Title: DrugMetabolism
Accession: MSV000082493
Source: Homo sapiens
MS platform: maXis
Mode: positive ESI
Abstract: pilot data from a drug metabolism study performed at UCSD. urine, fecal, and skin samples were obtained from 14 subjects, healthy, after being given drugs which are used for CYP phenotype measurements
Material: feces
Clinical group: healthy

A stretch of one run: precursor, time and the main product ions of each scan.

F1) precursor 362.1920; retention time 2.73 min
peak_mz	relative abundance
85.022	70
105.029	76
128.028	101
163.069	58
170.986	55
183.059	73
185.048	58
189.073	73
194.116	67
203.059	73
214.983	61
221.105	70
222.090	88
247.028	88
263.070	73
264.017	67
310.078	186
317.129	55
319.117	61
340.040	70
353.668	76
362.192	1000

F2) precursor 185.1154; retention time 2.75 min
peak_mz	relative abundance
101.947	34
105.049	39
114.944	43
144.953	51
153.002	43
159.020	56
161.064	56
163.113	139
167.104	62
181.135	54
181.948	49
183.015	56
185.114	1000

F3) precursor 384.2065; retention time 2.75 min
peak_mz	relative abundance
137.107	37
197.096	54
207.050	40
221.118	45
227.108	49
232.094	37
239.134	39
243.116	47
253.200	39
267.127	45
271.121	39
278.027	47
291.977	55
301.010	49
305.987	45
309.141	57
321.092	42
341.077	40
359.847	39
381.701	39
382.201	67
384.207	1000

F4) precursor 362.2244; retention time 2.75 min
peak_mz	relative abundance
80.051	631
89.057	670
102.062	447
105.043	184
130.065	194
133.083	1000
139.035	223
141.017	184
149.013	184
160.117	165
163.042	194
172.131	223
175.099	243
265.165	155
278.158	359
287.051	223
306.230	204
308.125	214
309.042	165
319.130	291
353.965	204
360.208	223

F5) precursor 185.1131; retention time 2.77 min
peak_mz	relative abundance
95.038	49
114.956	47
142.953	77
143.972	63
145.102	66
146.072	71
151.068	154
161.968	49
163.108	60
168.999	49
169.086	60
174.076	93
181.951	47
185.114	1000

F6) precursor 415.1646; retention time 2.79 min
peak_mz	relative abundance
84.077	35
149.058	59
163.039	43
209.048	85
211.090	41
213.042	33
227.061	204
228.050	33
235.092	42
245.071	264
263.086	302
264.083	53
319.144	31
327.102	35
348.696	33
357.124	56
369.131	33
373.156	33
397.116	32
412.240	42
413.330	31
415.167	1000

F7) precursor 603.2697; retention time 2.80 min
peak_mz	relative abundance
180.117	37
181.104	25
227.058	108
245.069	241
263.077	56
291.122	27
302.933	24
309.165	25
337.110	63
365.133	56
402.191	24
415.164	1000
416.173	242
416.996	25
417.168	28
433.168	66
440.067	34
471.126	25
486.768	25
525.108	28
527.306	28
569.199	27

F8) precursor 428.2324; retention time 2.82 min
peak_mz	relative abundance
89.056	43
132.081	67
149.043	45
174.100	59
215.021	43
249.122	42
266.013	42
274.093	55
279.031	59
281.935	43
286.259	43
319.108	57
377.047	45
383.016	53
387.132	81
390.249	53
392.208	61
395.119	47
405.089	55
413.684	65
426.226	49
428.229	1000

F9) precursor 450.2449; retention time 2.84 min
peak_mz	relative abundance
89.056	22
127.035	25
133.084	37
141.089	21
144.077	47
147.046	27
180.102	21
217.084	21
231.081	21
272.153	24
280.077	29
304.893	22
348.122	35
365.037	25
366.022	29
391.928	27
407.079	25
438.224	30
439.262	63
442.209	28
447.735	55
450.245	1000

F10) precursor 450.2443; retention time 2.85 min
peak_mz	relative abundance
89.054	102
124.076	36
131.046	38
161.020	36
166.089	31
175.098	44
214.985	43
247.084	34
251.081	46
254.147	46
267.249	44
268.038	36
284.143	39
297.100	36
318.133	32
331.072	54
389.239	38
416.087	60
435.655	54
439.255	99
447.734	117
450.246	1000

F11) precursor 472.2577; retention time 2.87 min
peak_mz	relative abundance
89.054	29
144.079	28
254.146	54
265.151	38
282.017	42
331.144	45
345.181	28
365.174	37
370.070	39
375.198	32
386.085	37
391.095	28
409.978	29
421.145	38
425.033	28
435.150	40
461.280	42
461.765	38
469.250	32
469.750	108
470.255	72
472.258	1000

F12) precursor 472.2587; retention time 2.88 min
peak_mz	relative abundance
88.988	49
89.063	56
133.085	167
166.091	47
167.092	60
211.114	45
217.047	54
228.980	43
232.094	43
232.132	47
233.078	45
296.092	54
299.126	94
303.079	43
349.126	47
369.863	67
393.184	49
439.035	54
461.265	66
469.317	62
470.274	45
472.254	1000

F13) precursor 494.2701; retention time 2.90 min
peak_mz	relative abundance
166.087	46
166.973	27
177.113	27
188.098	27
210.116	52
267.159	26
283.031	37
337.110	38
341.123	38
356.110	37
358.942	35
385.074	27
390.057	28
394.130	35
399.084	26
409.226	31
433.135	30
474.262	29
483.270	88
491.265	91
491.774	38
494.271	1000

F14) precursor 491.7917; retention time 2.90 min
peak_mz	relative abundance
86.056	620
105.030	480
133.079	620
151.037	420
155.093	520
166.089	640
232.123	540
241.028	460
250.128	600
262.107	600
286.090	420
287.142	480
305.168	520
315.949	480
334.100	480
351.074	620
399.075	1000
445.180	600
479.663	460
483.784	460
490.201	440
490.244	500

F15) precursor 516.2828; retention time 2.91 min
peak_mz	relative abundance
89.055	102
133.088	33
151.116	36
160.986	30
189.070	28
209.149	51
210.087	33
221.081	37
304.003	29
362.848	34
392.056	33
396.017	34
461.284	29
487.081	30
487.549	59
499.466	32
501.070	37
501.295	37
513.275	116
513.782	133
514.279	98
516.282	1000

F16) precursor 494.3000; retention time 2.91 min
peak_mz	relative abundance
81.028	143
89.056	502
133.083	1000
144.076	133
155.100	369
168.102	148
177.113	704
178.997	187
210.122	153
221.136	148
233.081	143
234.069	182
248.913	143
283.158	192
320.682	138
334.095	163
430.153	158
440.233	153
461.114	153
483.280	167
491.763	246
492.271	163

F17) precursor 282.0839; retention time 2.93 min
peak_mz	relative abundance
105.030	558
130.078	61
149.059	129
150.041	99
160.993	167
171.128	78
179.001	102
181.081	61
194.956	143
204.042	71
212.070	95
215.021	102
230.071	82
237.205	82
250.039	71
252.196	78
254.021	68
267.048	78
268.071	95
282.083	1000

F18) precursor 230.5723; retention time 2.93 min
peak_mz	relative abundance
100.987	32
105.030	1000
145.015	81
149.057	222
150.061	103
160.990	196
163.027	128
179.003	283
180.000	26
181.038	118
197.010	296
202.023	34
207.053	168
214.984	49
215.024	276
216.028	32
219.058	23
225.067	160

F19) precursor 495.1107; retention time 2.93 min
peak_mz	relative abundance
105.033	42
160.988	71
179.004	47
197.010	62
215.024	56
249.042	97
250.048	34
267.054	409
268.060	44
285.019	155
285.066	540
287.017	73
301.092	98
303.029	1000
304.032	99
305.032	297
311.075	121
459.133	377
460.130	98
461.129	46
493.177	102
495.105	53

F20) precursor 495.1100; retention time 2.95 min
peak_mz	relative abundance
160.988	70
178.997	112
215.023	115
249.043	148
263.062	42
267.052	330
268.056	59
285.018	141
285.064	410
286.070	143
303.032	1000
304.032	132
305.028	302
311.079	186
321.042	55
329.090	53
390.140	45
459.135	484
460.131	145
461.133	62
493.186	53
495.109	126

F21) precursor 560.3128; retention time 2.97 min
peak_mz	relative abundance
87.039	93
89.055	130
124.080	73
133.084	286
155.097	188
166.090	80
177.111	135
177.132	78
188.103	85
199.128	113
207.106	88
210.115	75
219.121	83
265.164	133
337.153	80
352.217	78
394.214	73
468.235	73
475.105	78
477.523	70
549.833	90
560.310	1000

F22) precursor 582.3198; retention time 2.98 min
peak_mz	relative abundance
89.053	91
148.101	88
177.085	88
221.135	83
267.164	94
276.150	117
290.036	78
318.121	83
337.101	161
338.103	91
347.135	78
353.094	88
378.311	99
426.237	78
460.967	83
466.176	96
487.544	127
524.322	107
569.251	174
579.307	101
580.051	107
582.325	1000

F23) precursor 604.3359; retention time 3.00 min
peak_mz	relative abundance
89.058	99
166.092	101
177.110	56
188.101	50
199.107	43
276.148	51
292.109	40
335.178	43
337.097	48
365.140	46
385.094	40
409.242	47
508.175	44
514.091	44
564.229	56
572.183	50
587.285	44
601.306	46
601.815	67
601.854	86
602.361	110
604.336	1000

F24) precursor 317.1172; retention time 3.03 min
peak_mz	relative abundance
85.023	26
102.087	23
105.029	120
107.031	31
115.031	29
119.082	27
149.059	1000
150.063	201
171.049	29
185.038	65
189.015	29
197.061	24
219.100	31
233.052	28
260.095	28
282.098	26
295.063	38
298.138	25
300.114	27
301.968	28
309.052	32
315.183	32

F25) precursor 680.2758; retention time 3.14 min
peak_mz	relative abundance
149.093	53
190.129	53
206.121	70
208.132	103
233.136	47
278.127	81
307.163	50
322.112	143
323.121	54
324.104	48
331.203	338
332.208	177
337.106	426
338.109	49
365.136	1000
365.195	66
366.142	203
403.205	74
446.517	49
447.188	58
555.186	107
680.272	54

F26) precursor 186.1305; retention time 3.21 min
peak_mz	relative abundance
75.022	105
77.003	51
78.032	43
93.037	49
101.092	49
105.031	36
109.063	67
121.061	51
127.090	172
128.082	63
131.981	53
145.100	188
152.035	51
163.114	1000
164.059	59
164.119	49
164.997	49
168.111	43
168.134	43
170.058	55
181.125	267
186.127	237

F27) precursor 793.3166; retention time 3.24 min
peak_mz	relative abundance
169.096	72
171.115	80
223.148	72
255.125	62
301.181	87
337.105	1000
338.110	211
407.160	72
485.676	75
486.318	70
583.328	65
619.206	85
620.100	65
630.158	77
638.027	102
684.227	77
688.356	85
711.918	112
726.728	87
728.306	75
769.126	75
790.492	92

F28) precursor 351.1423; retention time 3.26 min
peak_mz	relative abundance
141.091	113
142.079	70
166.080	88
171.070	88
201.041	74
209.115	74
213.049	141
214.992	63
227.047	85
229.072	81
233.111	113
275.011	74
286.099	81
289.040	81
307.214	102
332.884	63
335.160	63
335.260	85
349.092	70
349.143	158
349.207	155
351.141	1000

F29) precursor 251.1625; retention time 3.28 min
peak_mz	relative abundance
99.041	83
105.032	160
118.013	71
150.063	98
155.978	71
161.978	65
167.021	55
200.107	83
208.019	68
209.036	52
211.067	58
216.150	49
223.059	74
227.955	65
229.932	55
233.077	49
247.029	77
251.163	1000

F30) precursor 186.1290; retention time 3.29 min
peak_mz	relative abundance
79.014	79
93.030	64
118.942	58
145.104	335
159.963	58
161.966	58
163.113	1000
163.942	52
164.106	73
165.109	88
181.125	162
181.947	52
182.123	73
186.129	216

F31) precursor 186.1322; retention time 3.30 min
peak_mz	relative abundance
75.024	248
127.097	62
145.101	331
145.929	74
160.966	65
161.093	74
162.103	65
163.112	1000
164.114	62
170.046	59
181.126	257
182.130	90
186.131	291

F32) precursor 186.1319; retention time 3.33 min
peak_mz	relative abundance
89.039	47
100.984	69
127.091	197
128.983	57
142.967	52
145.102	85
155.053	76
157.049	62
163.114	1000
163.983	47
164.070	64
164.120	52
165.109	50
168.857	40
181.120	213
186.131	289

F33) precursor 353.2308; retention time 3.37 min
peak_mz	relative abundance
153.065	49
217.123	34
220.134	49
235.083	45
250.144	51
264.081	47
279.934	49
294.241	49
305.045	60
306.996	66
308.905	43
315.015	34
319.239	49
328.987	60
331.074	64
331.174	49
336.232	47
351.197	58
353.235	1000

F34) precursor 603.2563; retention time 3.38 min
peak_mz	relative abundance
149.983	34
160.989	26
245.163	23
261.109	320
262.110	46
304.802	22
311.050	26
333.183	23
337.099	36
351.181	23
364.078	26
364.278	30
365.138	1000
366.140	197
367.148	31
369.197	52
422.164	25
443.208	35
483.164	23
498.015	26
510.076	25
601.133	25

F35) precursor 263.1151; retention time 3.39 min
peak_mz	relative abundance
156.999	29
191.004	37
214.174	26
216.939	24
230.048	25
239.129	33
241.016	34
261.110	1000
261.284	23
263.116	360

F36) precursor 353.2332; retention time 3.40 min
peak_mz	relative abundance
135.108	80
153.128	52
175.108	44
179.000	50
180.111	56
193.879	63
214.101	54
215.023	48
223.125	75
236.095	54
241.099	46
256.058	44
282.845	52
294.254	44
295.053	46
295.080	44
298.200	54
301.084	50
313.662	94
329.988	36
343.074	46
353.231	1000

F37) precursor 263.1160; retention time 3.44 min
peak_mz	relative abundance
191.058	21
202.102	22
233.108	35
256.865	24
256.947	24
261.111	1000
263.115	325

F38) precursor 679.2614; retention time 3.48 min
peak_mz	relative abundance
188.107	45
235.146	81
237.168	52
258.147	54
337.105	510
338.109	147
339.163	55
347.114	50
359.197	149
363.671	45
365.136	1000
366.139	185
432.228	45
491.089	68
497.257	69
512.483	52
544.978	47
552.539	45
567.003	55
602.403	75
644.064	45
664.023	49

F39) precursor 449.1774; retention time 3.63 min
peak_mz	relative abundance
81.068	56
133.066	61
140.077	37
205.139	39
231.071	52
257.104	39
277.219	37
284.198	46
305.166	45
327.139	37
328.065	45
337.110	43
343.009	45
378.146	42
379.206	40
381.186	45
409.052	46
411.138	42
446.229	46
447.235	91
447.327	70
449.179	1000

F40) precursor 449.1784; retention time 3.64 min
peak_mz	relative abundance
149.020	56
149.058	233
183.077	71
185.135	56
192.915	69
193.088	180
202.889	58
225.129	60
229.070	133
237.073	53
249.150	73
322.202	60
333.097	107
334.171	71
337.108	67
355.043	56
403.943	73
408.024	76
418.914	64
420.272	56
447.283	91
449.180	1000

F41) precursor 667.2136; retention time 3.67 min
peak_mz	relative abundance
337.105	434
338.110	92
353.100	1000
354.103	177
355.110	21
603.052	20

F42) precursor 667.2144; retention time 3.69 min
peak_mz	relative abundance
337.106	316
338.107	103
353.099	1000
354.103	166
356.118	22
561.709	20
665.209	21

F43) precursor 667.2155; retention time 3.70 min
peak_mz	relative abundance
156.984	55
215.143	71
226.968	52
241.118	69
283.021	69
316.037	52
325.193	52
337.108	442
338.107	157
339.119	78
353.102	1000
354.102	102
354.134	69
355.106	71
411.096	59
464.007	57
559.014	62
593.048	97
609.002	62
622.062	55
665.321	90
665.437	74

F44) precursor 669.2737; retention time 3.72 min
peak_mz	relative abundance
257.052	76
284.163	94
325.098	97
337.107	958
338.108	290
338.775	82
353.102	913
354.107	251
355.103	76
476.932	97
494.008	73
549.234	184
556.669	94
575.257	88
577.648	82
609.257	230
614.067	76
621.271	100
622.042	169
635.222	91
667.300	97
669.269	1000

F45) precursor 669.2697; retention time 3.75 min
peak_mz	relative abundance
173.091	60
195.111	64
312.118	56
337.105	919
338.111	129
352.193	54
353.101	822
354.107	172
354.182	64
365.125	54
377.188	54
391.145	58
398.959	73
528.492	60
549.244	68
551.212	68
562.991	66
609.257	143
610.263	71
622.036	64
666.429	60
669.272	1000

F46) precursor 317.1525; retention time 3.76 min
peak_mz	relative abundance
127.954	25
149.058	1000
150.061	251
151.063	93
154.087	34
168.033	32
180.101	137
192.072	27
197.012	27
205.038	24
207.116	32
215.063	25
224.048	25
240.056	40
258.073	45
261.053	31
277.105	37
280.201	41
298.132	47
303.134	25
303.166	42
315.184	61

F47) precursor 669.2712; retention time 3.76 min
peak_mz	relative abundance
169.032	73
205.132	59
215.969	62
229.172	57
279.069	66
332.958	57
337.104	240
368.716	66
409.246	116
511.195	73
515.560	68
515.921	64
554.906	59
569.130	71
600.059	66
607.234	78
609.249	208
609.286	68
622.033	84
643.553	71
660.288	78
669.267	1000

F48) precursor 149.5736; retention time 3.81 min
peak_mz	relative abundance
105.032	1000
132.000	167

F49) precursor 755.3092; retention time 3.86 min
peak_mz	relative abundance
136.916	69
167.085	75
268.941	81
293.212	78
361.168	84
389.177	89
437.175	86
442.270	84
515.223	118
540.024	69
554.309	81
582.552	86
595.295	95
603.227	72
637.278	84
671.069	72
695.296	372
696.271	104
705.225	95
715.211	81
715.949	78
755.315	1000

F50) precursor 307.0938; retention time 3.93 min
peak_mz	relative abundance
153.089	406
161.137	344
171.066	390
177.124	422
180.072	390
193.003	484
211.130	453
216.026	359
217.078	375
227.055	359
227.842	500
245.074	813
247.134	359
256.869	593
263.079	1000
267.071	390
282.149	593
289.848	375
292.943	516
296.166	390
304.187	359
305.171	578

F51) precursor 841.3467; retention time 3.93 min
peak_mz	relative abundance
131.076	61
177.094	49
353.014	68
402.206	55
403.960	78
441.500	68
481.241	63
524.296	55
527.978	53
571.077	59
581.048	93
596.868	55
721.313	99
721.398	59
746.711	87
768.517	55
770.363	49
781.315	156
782.317	102
783.656	49
787.994	51
841.340	1000

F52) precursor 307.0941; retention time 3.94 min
peak_mz	relative abundance
108.077	73
125.091	73
151.080	81
184.955	65
227.058	98
230.077	63
231.859	60
236.103	76
237.097	96
244.881	81
246.099	81
254.008	126
259.109	78
262.147	68
263.070	65
264.085	134
273.034	68
282.090	86
290.255	60
305.164	169
305.330	65
307.093	1000

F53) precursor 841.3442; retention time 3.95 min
peak_mz	relative abundance
95.048	56
164.949	46
215.130	46
294.179	54
357.217	56
389.222	51
442.202	58
533.552	51
637.990	56
721.305	65
745.929	79
746.063	62
760.857	51
762.987	62
770.585	53
781.324	153
781.374	72
782.310	49
782.341	53
816.905	53
835.287	67
841.346	1000

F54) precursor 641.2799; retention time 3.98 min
peak_mz	relative abundance
163.147	369
205.089	431
227.125	385
254.060	446
305.162	415
337.108	1000
402.216	508
404.250	415
435.117	600
453.179	969
465.209	385
471.194	431
513.134	385
523.273	477
569.072	415
586.085	400
593.528	385
593.990	369
599.331	523
602.038	385
603.311	477
639.035	415

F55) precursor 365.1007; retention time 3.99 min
peak_mz	relative abundance
99.041	110
105.021	94
140.997	126
152.111	71
201.074	94
203.891	118
221.156	75
237.054	71
241.141	87
246.988	63
257.139	71
275.071	94
292.062	126
293.115	67
307.218	91
313.804	138
329.024	94
333.180	83
363.162	94
365.103	1000

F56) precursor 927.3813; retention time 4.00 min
peak_mz	relative abundance
149.100	68
173.085	70
337.112	89
373.088	65
401.016	72
437.180	72
509.222	68
510.528	65
525.192	75
531.794	68
549.298	70
595.605	92
597.530	72
639.104	80
712.783	70
861.362	85
867.356	176
868.357	72
869.367	68
923.458	65
923.501	68
927.384	1000

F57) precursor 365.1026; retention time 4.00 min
peak_mz	relative abundance
133.083	72
171.033	86
180.993	99
237.058	82
241.139	158
255.048	62
282.035	127
290.886	75
310.012	75
317.089	79
318.891	69
319.186	113
331.214	123
363.176	55
363.211	116
365.103	1000

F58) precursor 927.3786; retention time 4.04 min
peak_mz	relative abundance
143.107	39
239.109	61
269.197	40
322.183	56
378.229	56
490.115	42
525.520	52
599.981	49
612.005	35
613.253	36
625.655	39
628.297	35
672.612	42
673.662	74
718.438	42
747.327	67
750.339	36
866.183	46
867.358	177
868.366	111
902.041	36
927.384	1000

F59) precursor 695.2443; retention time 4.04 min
peak_mz	relative abundance
163.117	70
228.134	72
239.066	60
280.971	77
337.101	128
337.199	63
338.106	116
356.123	58
381.132	1000
382.140	111
409.219	65
423.166	65
437.197	58
484.698	58
547.972	60
579.048	77
590.192	84
600.858	67
603.325	91
655.315	79
693.350	95
693.407	65

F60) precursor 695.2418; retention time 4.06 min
peak_mz	relative abundance
259.086	48
279.241	40
305.139	48
315.111	38
323.087	40
337.109	267
338.112	41
380.763	58
381.088	58
381.133	1000
381.177	40
382.139	235
383.155	41
407.496	51
487.320	53
497.926	41
501.255	50
503.582	55
520.154	65
580.953	48
663.876	46
693.305	41
